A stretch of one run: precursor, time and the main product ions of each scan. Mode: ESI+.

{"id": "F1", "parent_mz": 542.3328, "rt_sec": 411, "masses": [86.0992, 104.1098, 146.9851, 184.0786, 337.2828, 338.2851, 473.2083, 483.2576, 484.2617, 485.2634, 502.3393, 542.3321], "heights": [310, 2695, 1630, 242, 1117, 265, 226, 10000, 2715, 395, 316, 1892]}

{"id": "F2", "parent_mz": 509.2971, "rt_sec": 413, "masses": [81.0710, 95.0878, 98.9857, 104.1092, 107.0892, 109.1050, 121.1037, 123.1182, 137.1343, 155.0144, 173.0258, 184.0775, 245.2334, 247.0619, 263.2455, 337.2806, 338.2837, 339.2854], "heights": [260, 483, 510, 543, 297, 399, 293, 282, 263, 1403, 688, 3574, 264, 229, 327, 10000, 2291, 337]}

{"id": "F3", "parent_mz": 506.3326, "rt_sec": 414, "masses": [72.0831, 81.0733, 86.0992, 95.0890, 98.9862, 104.1090, 109.1042, 123.1196, 125.0057, 155.0131, 173.0251, 184.0773, 185.0805, 263.2401, 337.2801, 338.2828, 363.2953, 364.2992], "heights": [858, 580, 358, 582, 877, 605, 580, 390, 291, 947, 605, 4834, 316, 388, 10000, 1807, 1779, 325]}

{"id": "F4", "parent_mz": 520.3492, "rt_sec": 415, "masses": [86.0994, 104.1095, 125.0025, 146.9852, 184.0771, 185.0812, 258.1157, 313.2798, 314.2852, 337.2812, 459.2574, 502.3361, 518.3298, 520.3482], "heights": [458, 1863, 501, 1198, 10000, 618, 324, 994, 289, 303, 753, 447, 310, 2252]}

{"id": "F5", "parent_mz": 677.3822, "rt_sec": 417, "masses": [184.0777, 265.2571, 313.2762, 339.2952, 352.1962, 353.1978, 437.2134, 498.2609, 515.3281, 516.3311, 677.3812], "heights": [221, 331, 203, 287, 5132, 891, 223, 298, 903, 280, 10000]}

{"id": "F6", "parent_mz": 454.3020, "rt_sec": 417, "masses": [239.2388, 282.2846, 283.2877, 313.2808, 314.2838, 315.2848], "heights": [254, 1423, 334, 10000, 2448, 329]}

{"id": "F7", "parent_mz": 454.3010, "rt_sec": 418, "masses": [155.0129, 239.2414, 282.2843, 283.2873, 313.2796, 314.2834], "heights": [456, 260, 1628, 353, 10000, 2119]}

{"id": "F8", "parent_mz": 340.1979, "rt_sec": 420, "masses": [84.0829, 103.0570, 112.0781, 131.0524, 132.0543, 135.0450, 136.0782, 138.0931, 159.0447, 161.0638, 164.1112, 179.1344, 180.1378, 187.0831, 218.1591, 227.1108, 255.1040, 340.1979], "heights": [638, 1619, 5718, 10000, 682, 1606, 522, 1311, 1527, 4021, 3049, 5659, 857, 964, 630, 897, 546, 3767]}

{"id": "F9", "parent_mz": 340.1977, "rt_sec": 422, "masses": [84.0834, 103.0571, 112.0784, 113.0818, 131.0521, 132.0562, 135.0476, 136.0779, 138.0947, 150.0947, 151.1028, 161.0636, 162.0672, 164.1108, 178.1260, 179.1346, 180.1385, 340.1978], "heights": [487, 1296, 6089, 533, 10000, 829, 341, 415, 1945, 399, 412, 3679, 280, 2734, 662, 5479, 742, 2930]}

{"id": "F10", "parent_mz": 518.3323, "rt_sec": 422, "masses": [86.0988, 104.1097, 146.9858, 184.0773, 313.2804, 314.2840, 415.2329, 459.2578, 460.2608, 461.2660, 478.3394, 518.3323], "heights": [361, 2612, 1495, 1102, 1790, 549, 201, 10000, 2715, 348, 332, 1505]}

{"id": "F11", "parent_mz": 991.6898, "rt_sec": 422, "masses": [104.1097, 184.0776, 478.3394, 496.3499, 497.3534, 498.3565, 991.6894], "heights": [750, 1338, 411, 10000, 2654, 439, 1700]}

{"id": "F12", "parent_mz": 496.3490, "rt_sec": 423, "masses": [86.0991, 104.1095, 125.0024, 184.0773, 185.0803, 258.1150, 313.2804, 478.3379, 496.3489], "heights": [416, 2136, 684, 10000, 625, 299, 536, 449, 1832]}

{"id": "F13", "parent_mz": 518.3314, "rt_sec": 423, "masses": [86.0993, 104.1099, 125.0020, 146.9850, 184.0770, 185.0800, 236.2063, 313.2804, 314.2810, 415.2285, 459.2570, 460.2601, 461.2637, 515.3765, 518.3287], "heights": [531, 2220, 428, 1216, 10000, 325, 257, 1327, 327, 251, 7129, 1997, 226, 235, 1022]}

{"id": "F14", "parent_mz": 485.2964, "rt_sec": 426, "masses": [85.1047, 98.9860, 155.0138, 173.0258, 239.2417, 247.0641, 313.2796, 314.2831, 315.2844], "heights": [201, 513, 1014, 517, 303, 237, 10000, 2279, 302]}

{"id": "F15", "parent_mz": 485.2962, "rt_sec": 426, "masses": [95.0875, 98.9865, 109.1043, 155.0137, 173.0244, 239.2421, 313.2794, 314.2827, 315.2870], "heights": [221, 515, 231, 1114, 636, 261, 10000, 2426, 224]}

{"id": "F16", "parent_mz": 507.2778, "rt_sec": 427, "masses": [176.9963, 184.0777, 195.0067, 269.0428, 313.2804, 314.2828, 353.2689, 415.2300, 433.2401, 489.2686, 507.2775], "heights": [5571, 811, 9253, 2107, 9883, 1912, 969, 2844, 974, 995, 10000]}

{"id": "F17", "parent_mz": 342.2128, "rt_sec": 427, "masses": [86.0992, 103.0572, 112.0782, 131.0520, 132.0557, 135.0471, 154.1242, 157.0693, 159.0490, 161.0625, 166.1251, 168.1432, 181.1507, 187.0827, 229.1291, 257.1245, 340.1954, 342.2112], "heights": [807, 1943, 1318, 10000, 786, 2284, 325, 417, 335, 3660, 346, 849, 459, 436, 400, 335, 337, 788]}

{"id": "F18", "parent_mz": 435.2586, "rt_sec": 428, "masses": [81.0725, 93.0732, 95.0876, 98.9871, 109.1037, 119.0890, 121.1045, 123.1192, 133.1033, 137.1348, 147.1208, 155.0139, 161.1346, 173.0235, 245.2318, 263.2420, 337.2797, 338.2841], "heights": [754, 790, 1570, 3557, 1426, 671, 649, 865, 779, 766, 748, 6514, 847, 2091, 1669, 2500, 10000, 2812]}

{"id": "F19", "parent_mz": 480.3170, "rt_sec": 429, "masses": [81.0733, 83.0903, 95.0871, 98.9868, 109.1046, 124.9417, 155.0138, 173.0246, 257.2508, 265.2563, 308.2997, 309.3088, 313.2795, 339.2960, 340.2997, 341.3013, 461.2111, 462.2159], "heights": [378, 265, 356, 487, 452, 1532, 995, 365, 240, 465, 1663, 537, 5220, 10000, 3411, 465, 2075, 758]}

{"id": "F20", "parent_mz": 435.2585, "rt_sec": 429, "masses": [81.0724, 95.0883, 98.9862, 109.1036, 121.1034, 123.1204, 133.1034, 135.1193, 137.1361, 147.1207, 155.0138, 161.1356, 163.1517, 173.0255, 245.2318, 263.2417, 337.2805, 338.2830], "heights": [894, 1904, 4060, 1074, 660, 1083, 803, 548, 874, 820, 6816, 825, 641, 1855, 1116, 2747, 10000, 2445]}

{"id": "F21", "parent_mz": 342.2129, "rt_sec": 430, "masses": [86.0986, 103.0558, 112.0789, 131.0514, 135.0466, 136.0500, 138.0941, 157.0689, 159.0475, 161.0623, 171.1208, 173.0626, 187.0791, 199.1136, 220.1750, 229.1273, 230.1319, 342.2115], "heights": [494, 476, 1153, 2175, 10000, 486, 403, 353, 309, 1099, 264, 310, 447, 513, 358, 1272, 361, 3774]}

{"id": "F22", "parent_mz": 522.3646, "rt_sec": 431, "masses": [86.0991, 104.1096, 125.0025, 184.0770, 185.0803, 258.1155, 339.2963, 504.3541, 522.3638], "heights": [305, 2117, 632, 10000, 625, 321, 429, 487, 2307]}

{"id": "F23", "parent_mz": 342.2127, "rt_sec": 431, "masses": [86.0988, 98.0987, 112.0788, 131.0520, 135.0470, 136.0501, 138.0939, 157.0676, 159.0476, 161.0631, 166.1274, 171.1199, 187.0785, 199.1166, 220.1738, 229.1270, 314.2155, 342.2125], "heights": [552, 370, 989, 1428, 10000, 717, 691, 372, 316, 1128, 244, 246, 258, 633, 356, 1351, 244, 4595]}

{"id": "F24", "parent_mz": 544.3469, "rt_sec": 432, "masses": [86.1001, 104.1093, 105.1134, 146.9847, 176.9954, 184.0751, 339.2979, 340.2987, 441.2458, 485.2733, 486.2762, 487.2755, 504.3515, 541.3367, 542.3428, 544.3455], "heights": [249, 2874, 260, 1853, 246, 331, 1455, 422, 204, 10000, 2834, 483, 212, 746, 234, 1820]}

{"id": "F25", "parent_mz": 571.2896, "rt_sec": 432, "masses": [112.0779, 166.0910, 192.1064, 201.0587, 225.0612, 255.0706, 310.1498, 336.1660, 338.1445, 345.1173, 373.1148, 374.1193, 401.1084, 402.1109, 458.2059, 459.2084, 486.2001, 487.2013], "heights": [1490, 1500, 2808, 2720, 983, 1192, 2478, 2189, 3311, 1189, 3462, 809, 1936, 688, 2854, 849, 10000, 3391]}

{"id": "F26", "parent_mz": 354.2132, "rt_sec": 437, "masses": [98.0617, 103.0559, 126.0926, 131.0536, 133.1035, 135.0465, 135.0813, 136.0496, 152.1102, 161.0604, 185.0602, 187.0773, 206.1580, 255.1401, 354.2122], "heights": [1080, 463, 510, 1749, 343, 10000, 356, 1226, 339, 604, 394, 540, 360, 386, 2439]}

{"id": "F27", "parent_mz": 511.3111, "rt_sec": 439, "masses": [83.0914, 97.1026, 98.9871, 104.1092, 109.1052, 121.1032, 135.1210, 155.0143, 173.0271, 184.0777, 185.0736, 265.2562, 313.2775, 339.1977, 339.2960, 340.2990, 351.1942, 369.2018], "heights": [502, 706, 792, 1367, 388, 540, 464, 1169, 938, 6006, 391, 388, 336, 388, 10000, 2439, 332, 370]}

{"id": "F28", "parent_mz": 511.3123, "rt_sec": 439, "masses": [86.0996, 95.0881, 104.1097, 125.0049, 149.1326, 155.0132, 173.0238, 184.0760, 185.0809, 239.2379, 258.1187, 327.2989, 339.1842, 339.2947, 340.2981, 341.3013, 369.2004, 492.3553], "heights": [545, 581, 1978, 456, 300, 443, 551, 10000, 423, 261, 339, 836, 294, 5088, 1205, 315, 312, 548]}

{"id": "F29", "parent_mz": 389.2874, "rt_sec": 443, "masses": [86.0987, 98.0994, 112.0779, 135.0466, 136.0506, 149.0622, 222.1907, 223.1919, 344.2286, 345.2302, 346.2357], "heights": [578, 237, 854, 6313, 451, 230, 1063, 221, 10000, 1870, 384]}

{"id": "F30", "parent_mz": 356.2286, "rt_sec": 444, "masses": [103.0565, 117.0730, 123.0481, 131.0517, 132.0548, 133.1031, 135.0465, 135.1207, 136.0492, 145.0673, 159.0490, 161.0625, 175.0780, 185.0619, 185.0958, 187.0771, 255.1434, 356.2274], "heights": [391, 281, 313, 2310, 375, 413, 10000, 343, 743, 328, 326, 1019, 350, 372, 338, 312, 447, 465]}

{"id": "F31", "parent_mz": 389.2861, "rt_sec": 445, "masses": [84.0818, 86.0990, 98.0947, 98.9907, 112.0785, 135.0467, 136.0501, 155.0110, 222.1896, 223.1925, 259.1414, 344.2280, 345.2332], "heights": [230, 712, 212, 214, 800, 6606, 620, 228, 1076, 295, 221, 10000, 2283]}

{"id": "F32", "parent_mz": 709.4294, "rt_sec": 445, "masses": [135.0517, 184.0768, 356.2291, 365.2704, 366.2095, 367.2168, 433.2477], "heights": [478, 576, 1816, 620, 10000, 2487, 461]}

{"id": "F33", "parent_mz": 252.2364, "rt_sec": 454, "masses": [72.0471, 81.0426, 81.0723, 95.0886, 98.0631, 109.1042, 128.1457, 135.1248, 140.1126, 154.1277, 196.1723, 252.2370], "heights": [1155, 638, 1223, 1014, 1450, 846, 732, 524, 558, 665, 4023, 10000]}

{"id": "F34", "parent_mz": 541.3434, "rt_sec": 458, "masses": [104.1105, 487.2902, 503.2227, 541.3407], "heights": [486, 1053, 651, 10000]}

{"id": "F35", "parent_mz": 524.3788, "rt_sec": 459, "masses": [86.0983, 104.1092, 125.0021, 184.0768, 185.0794, 258.1165, 341.3114, 506.3683, 524.3791], "heights": [302, 2234, 528, 10000, 711, 352, 496, 390, 2708]}

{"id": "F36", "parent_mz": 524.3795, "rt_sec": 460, "masses": [86.0980, 104.1096, 125.0037, 184.0767, 185.0805, 258.1131, 341.3123, 506.3659, 524.3799], "heights": [358, 1619, 656, 10000, 694, 374, 352, 471, 2595]}

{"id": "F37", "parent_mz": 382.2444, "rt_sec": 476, "masses": [98.0607, 131.0534, 135.0464, 136.0506, 138.0953, 145.0688, 147.0842, 149.0618, 157.0701, 159.0804, 161.0636, 171.0841, 175.0826, 187.0751, 203.0543, 283.1731, 284.1786, 382.2423], "heights": [805, 1271, 7393, 345, 208, 363, 213, 245, 260, 263, 1023, 289, 234, 352, 213, 836, 208, 10000]}

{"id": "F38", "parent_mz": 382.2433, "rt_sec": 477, "masses": [84.0843, 95.0523, 98.0635, 126.0908, 131.0503, 132.0538, 135.0467, 136.0504, 145.0654, 150.0953, 152.1090, 157.0705, 161.0617, 173.0618, 175.0793, 283.1718, 382.2426], "heights": [414, 425, 975, 490, 2822, 496, 10000, 1068, 648, 430, 436, 594, 1715, 479, 441, 1182, 7910]}

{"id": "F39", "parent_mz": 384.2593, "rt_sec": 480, "masses": [103.0564, 123.0463, 131.0517, 132.0542, 133.0684, 135.0463, 136.0495, 145.0656, 149.0626, 161.0629, 163.0772, 173.0626, 175.0780, 187.0787, 283.1740, 311.1687, 384.2584], "heights": [296, 362, 1527, 222, 219, 10000, 669, 315, 316, 1077, 208, 295, 474, 528, 419, 224, 2119]}

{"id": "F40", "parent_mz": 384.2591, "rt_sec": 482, "masses": [103.0563, 117.0728, 123.0471, 128.1100, 131.0515, 132.0541, 135.0462, 136.0502, 145.0674, 149.0607, 157.0678, 161.0633, 162.0669, 173.0625, 175.0792, 187.0781, 283.1732, 384.2577], "heights": [419, 209, 468, 208, 1827, 207, 10000, 850, 380, 346, 237, 1072, 218, 390, 520, 430, 514, 1858]}

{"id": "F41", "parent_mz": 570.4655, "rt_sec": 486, "masses": [89.0628, 133.0888, 134.0909, 177.1163, 221.1437, 283.1815, 371.2315, 372.2374, 570.4569], "heights": [4702, 10000, 684, 2974, 895, 827, 6289, 1039, 497]}

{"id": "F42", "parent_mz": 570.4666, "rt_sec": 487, "masses": [87.0462, 89.0611, 90.0638, 131.0807, 133.0883, 134.0879, 177.1143, 221.1416, 283.1790, 327.2052, 354.2358, 371.2330, 372.2301], "heights": [632, 2893, 750, 454, 10000, 561, 4316, 449, 472, 614, 590, 5962, 567]}

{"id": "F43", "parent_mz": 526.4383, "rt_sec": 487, "masses": [89.0613, 133.0878, 134.0901, 177.1152, 221.1389, 283.1795, 327.2065, 328.2066], "heights": [4312, 10000, 713, 3811, 674, 1378, 8501, 1180]}

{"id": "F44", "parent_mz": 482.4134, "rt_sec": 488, "masses": [89.0624, 133.0883, 134.0907, 177.1163, 239.1521, 283.1798, 319.1949, 337.2035], "heights": [9819, 7715, 2625, 4463, 3677, 10000, 1771, 4956]}

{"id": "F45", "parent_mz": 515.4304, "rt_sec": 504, "masses": [160.0790, 161.0820, 177.1050, 184.0800, 497.4153, 498.4124, 515.4283], "heights": [10000, 1167, 1053, 407, 526, 595, 641]}

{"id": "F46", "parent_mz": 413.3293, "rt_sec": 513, "masses": [135.0473, 136.0478, 413.3294], "heights": [1981, 521, 10000]}

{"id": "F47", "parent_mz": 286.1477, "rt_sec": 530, "masses": [86.0964, 112.0782, 115.0573, 135.0453, 136.0493, 143.0505, 144.0536, 159.0450, 171.0477, 173.0601, 201.0575, 202.0609, 284.2977, 284.3346, 286.1484], "heights": [695, 616, 1914, 4756, 519, 1973, 707, 1071, 2096, 1031, 10000, 1401, 1181, 500, 1895]}

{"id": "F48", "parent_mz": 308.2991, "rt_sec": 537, "masses": [81.0739, 137.0617, 154.1223, 182.1591, 252.2346, 306.2829, 308.2990], "heights": [384, 685, 393, 435, 1003, 416, 10000]}

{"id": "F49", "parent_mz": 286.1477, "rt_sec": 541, "masses": [112.0791, 115.0559, 135.0454, 143.0500, 144.0542, 171.0423, 172.0500, 173.0646, 201.0578, 202.0625, 284.2986, 286.1498], "heights": [603, 1907, 4075, 2502, 591, 1373, 803, 911, 10000, 1302, 8965, 1342]}

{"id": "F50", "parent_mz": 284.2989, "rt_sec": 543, "masses": [102.0921, 115.0570, 135.0460, 143.0517, 151.1038, 159.0438, 171.0433, 173.0634, 201.0567, 202.0626, 214.2223, 284.2990], "heights": [509, 1747, 3699, 2080, 479, 789, 1219, 922, 8647, 467, 479, 10000]}

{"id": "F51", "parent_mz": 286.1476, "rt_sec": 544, "masses": [112.0746, 115.0559, 135.0454, 138.0908, 143.0510, 159.0464, 171.0193, 171.0466, 173.0623, 201.0573, 202.0625, 284.2974, 286.1458], "heights": [405, 1093, 2102, 457, 2159, 692, 400, 1610, 533, 10000, 779, 1375, 1302]}

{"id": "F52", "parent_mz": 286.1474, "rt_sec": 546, "masses": [115.0559, 135.0451, 143.0494, 144.0567, 151.1004, 159.0474, 171.0459, 173.0606, 201.0577, 202.0577, 284.3033, 286.1455], "heights": [1940, 4736, 2216, 682, 519, 482, 2484, 1177, 10000, 1145, 682, 1815]}

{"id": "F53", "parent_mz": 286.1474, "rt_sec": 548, "masses": [115.0551, 135.0451, 136.0510, 143.0523, 159.0468, 171.0481, 172.0482, 173.0605, 201.0568, 202.0630, 286.1477], "heights": [2177, 4412, 661, 1602, 707, 2437, 541, 608, 10000, 1075, 1749]}

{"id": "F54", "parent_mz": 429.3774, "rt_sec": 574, "masses": [149.0973, 163.1151, 164.0883, 165.0923, 166.0949, 177.0940, 177.1252, 189.1248, 191.1086, 203.1082, 205.1250, 215.1484, 219.1409, 261.1879, 289.2227, 427.3499, 429.3774], "heights": [1921, 1678, 1169, 10000, 793, 1892, 451, 446, 2072, 584, 1476, 533, 770, 480, 989, 446, 1331]}

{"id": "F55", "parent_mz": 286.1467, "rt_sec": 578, "masses": [115.0557, 135.0454, 136.0466, 138.0920, 143.0508, 151.1020, 153.1189, 159.0489, 171.0470, 173.0620, 201.0557, 202.0617, 228.8971, 284.2993, 286.1458], "heights": [1763, 4219, 463, 459, 1971, 395, 327, 1355, 2571, 646, 10000, 1194, 454, 514, 1401]}

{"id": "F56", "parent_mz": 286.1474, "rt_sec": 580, "masses": [115.0563, 135.0454, 136.0512, 143.0493, 144.0538, 151.1002, 159.0454, 171.0443, 173.0612, 201.0575, 202.0595, 228.8949, 233.9085, 251.9168, 286.1475], "heights": [2231, 2465, 348, 1758, 551, 326, 367, 1747, 500, 10000, 855, 311, 455, 385, 1462]}

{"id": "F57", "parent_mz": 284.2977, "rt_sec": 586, "masses": [115.0551, 135.0445, 143.0307, 143.0511, 151.1013, 159.0444, 171.0464, 173.0583, 192.8707, 201.0564, 202.0616, 228.8987, 230.8793, 233.8984, 251.9074, 284.2970], "heights": [3042, 3523, 485, 2484, 461, 681, 1700, 1504, 372, 10000, 921, 960, 421, 475, 407, 2852]}

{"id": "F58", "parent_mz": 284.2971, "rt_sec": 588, "masses": [115.0578, 135.0447, 143.0484, 151.1014, 159.0456, 171.0452, 173.0621, 201.0569, 210.8833, 228.8934, 284.2965], "heights": [1757, 4080, 2810, 427, 798, 1249, 667, 10000, 522, 552, 1681]}

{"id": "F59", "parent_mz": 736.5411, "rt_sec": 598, "masses": [89.0625, 131.0904, 133.0868, 147.1035, 177.1122, 184.0757, 203.0532, 282.2798, 554.5125, 555.5197, 572.5225, 736.5374], "heights": [502, 414, 506, 398, 325, 4204, 556, 811, 676, 406, 634, 10000]}

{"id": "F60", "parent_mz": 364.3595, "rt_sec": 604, "masses": [154.1254, 308.3031, 364.3604], "heights": [530, 490, 10000]}

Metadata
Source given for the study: food metagenome
Acquired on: maXis
Preparation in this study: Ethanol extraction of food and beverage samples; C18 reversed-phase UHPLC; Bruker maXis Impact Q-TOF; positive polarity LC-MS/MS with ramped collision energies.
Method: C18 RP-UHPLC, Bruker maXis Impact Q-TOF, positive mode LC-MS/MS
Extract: ethanol
Material: food and beverage
Data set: Global Foodomics dataset 3500
